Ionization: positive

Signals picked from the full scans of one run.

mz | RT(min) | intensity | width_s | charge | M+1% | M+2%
280.097 | 3.92 | 2.7e5 | 94 | - | - | -
211.092 | 3.92 | 2.6e5 | 41 | - | - | -
175.977 | 3.92 | 2.3e5 | 31 | - | - | -
170.066 | 3.92 | 2.1e5 | 60 | - | - | -
169.045 | 3.92 | 1.9e5 | 28 | - | - | -
219.027 | 3.98 | 5.5e5 | 44 | - | - | -
110.020 | 3.98 | 5.4e5 | 13 | - | - | -
221.040 | 3.98 | 5.0e5 | 100 | - | - | -
176.984 | 3.98 | 4.6e5 | 38 | - | - | -
202.001 | 3.98 | 3.8e5 | 75 | - | - | -
220.003 | 3.98 | 3.3e5 | 44 | - | - | -
179.000 | 3.98 | 2.8e5 | 28 | - | - | -
203.059 | 3.98 | 2.2e5 | 28 | - | - | -
158.011 | 3.98 | 1.8e5 | 78 | - | - | -
1493.414 | 3.98 | 1.4e5 | 28 | - | - | -
189.097 | 4.03 | 7.4e5 | 56 | - | - | -
216.028 | 4.03 | 4.3e5 | 66 | - | - | -
306.003 | 4.03 | 3.3e5 | 25 | - | - | -
253.954 | 4.03 | 3.2e5 | 110 | - | - | -
143.959 | 4.03 | 3.1e5 | 100 | - | - | -
216.045 | 4.03 | 2.9e5 | 72 | - | - | -
337.056 | 4.03 | 2.2e5 | 25 | - | - | -
1499.050 | 4.03 | 1.8e5 | 35 | - | - | -
139.963 | 4.03 | 1.5e5 | 28 | - | - | -
225.091 | 4.08 | 3.8e5 | 75 | - | - | -
134.987 | 4.08 | 2.9e5 | 100 | - | - | -
234.018 | 4.08 | 2.4e5 | 38 | - | - | -
1495.482 | 4.08 | 1.9e5 | 19 | - | - | -
143.002 | 4.08 | 1.9e5 | 47 | - | - | -
217.016 | 4.08 | 1.6e5 | 28 | - | - | -
160.989 | 4.13 | 6.3e5 | 35 | - | - | -
186.981 | 4.13 | 6.2e5 | 50 | - | - | -
101.149 | 4.13 | 1.9e5 | 28 | - | - | -
253.974 | 4.13 | 1.9e5 | 19 | - | - | -
1497.746 | 4.13 | 1.8e5 | 28 | - | - | -
284.001 | 4.13 | 1.7e5 | 13 | - | - | -
1488.881 | 4.13 | 1.4e5 | 25 | - | - | -
285.154 | 4.18 | 5.4e5 | 13 | - | - | -
172.018 | 4.18 | 4.0e5 | 53 | - | - | -
129.040 | 4.18 | 2.1e5 | 16 | - | - | -
270.022 | 4.24 | 5.6e5 | 50 | - | - | -
159.969 | 4.24 | 3.5e5 | 13 | - | - | -
159.969 | 4.24 | 3.4e5 | 63 | - | - | -
155.995 | 4.24 | 2.8e5 | 107 | - | - | -
289.180 | 4.24 | 2.3e5 | 104 | - | - | -
191.036 | 4.24 | 2.1e5 | 100 | - | - | -
189.079 | 4.24 | 2.1e5 | 28 | - | - | -
188.082 | 4.24 | 2.0e5 | 97 | - | - | -
253.954 | 4.29 | 6.8e5 | 135 | - | - | -
200.000 | 4.29 | 6.2e5 | 60 | - | - | -
176.984 | 4.29 | 4.8e5 | 28 | - | - | -
262.050 | 4.29 | 2.5e5 | 53 | - | - | -
109.013 | 4.29 | 2.5e5 | 147 | - | - | -
175.976 | 4.29 | 1.9e5 | 28 | - | - | -
305.952 | 4.29 | 1.7e5 | 31 | - | - | -
130.979 | 4.29 | 1.7e5 | 56 | - | - | -
141.958 | 4.34 | 8.1e5 | 122 | - | - | -
177.992 | 4.34 | 4.6e5 | 56 | - | - | -
216.045 | 4.34 | 3.1e5 | 28 | - | - | -
203.081 | 4.34 | 2.5e5 | 132 | - | - | -
190.098 | 4.34 | 1.5e5 | 19 | - | - | -
285.154 | 4.39 | 6.7e5 | 38 | - | - | -
174.033 | 4.39 | 4.5e5 | 50 | - | - | -
201.993 | 4.39 | 2.2e5 | 28 | - | - | -
219.031 | 4.45 | 6.6e5 | 97 | - | - | -
181.052 | 4.45 | 6.0e5 | 19 | - | - | -
275.164 | 4.45 | 3.9e5 | 31 | - | - | -
293.175 | 4.45 | 2.7e5 | 38 | - | - | -
307.190 | 4.45 | 2.3e5 | 38 | - | - | -
262.013 | 4.45 | 2.2e5 | 13 | - | - | -
110.020 | 4.50 | 5.8e5 | 35 | - | - | -
182.043 | 4.50 | 5.8e5 | 22 | - | - | -
227.016 | 4.50 | 4.4e5 | 50 | - | - | -
273.980 | 4.50 | 3.3e5 | 31 | - | - | -
159.969 | 4.50 | 3.2e5 | 31 | - | - | -
158.011 | 4.50 | 2.7e5 | 50 | - | - | -
219.019 | 4.50 | 2.3e5 | 53 | - | - | -
236.034 | 4.55 | 7.0e5 | 60 | - | - | -
179.000 | 4.55 | 3.5e5 | 56 | - | - | -
204.016 | 4.55 | 2.8e5 | 31 | - | - | -
379.014 | 4.55 | 2.4e5 | 38 | - | - | -
191.095 | 4.55 | 2.0e5 | 69 | - | - | -
185.985 | 4.55 | 1.9e5 | 53 | - | - | -
214.089 | 4.55 | 1.9e5 | 38 | - | - | -
182.985 | 4.60 | 7.7e5 | 41 | - | - | -
288.032 | 4.60 | 7.5e5 | 47 | - | - | -
174.034 | 4.60 | 7.3e5 | 56 | - | - | -
200.000 | 4.60 | 7.1e5 | 28 | - | - | -
288.910 | 4.60 | 3.4e5 | 75 | - | - | -
220.042 | 4.60 | 2.7e5 | 28 | - | - | -
347.999 | 4.60 | 2.7e5 | 169 | - | - | -
175.977 | 4.60 | 2.7e5 | 22 | - | - | -
142.979 | 4.60 | 2.2e5 | 22 | - | - | -
140.996 | 4.60 | 2.1e5 | 41 | - | - | -
184.969 | 4.60 | 2.0e5 | 25 | - | - | -
186.981 | 4.65 | 6.1e5 | 16 | - | - | -
216.028 | 4.65 | 4.3e5 | 22 | - | - | -
134.987 | 4.65 | 3.8e5 | 41 | - | - | -
191.036 | 4.65 | 3.2e5 | 22 | - | - | -
175.018 | 4.65 | 2.7e5 | 35 | - | - | -
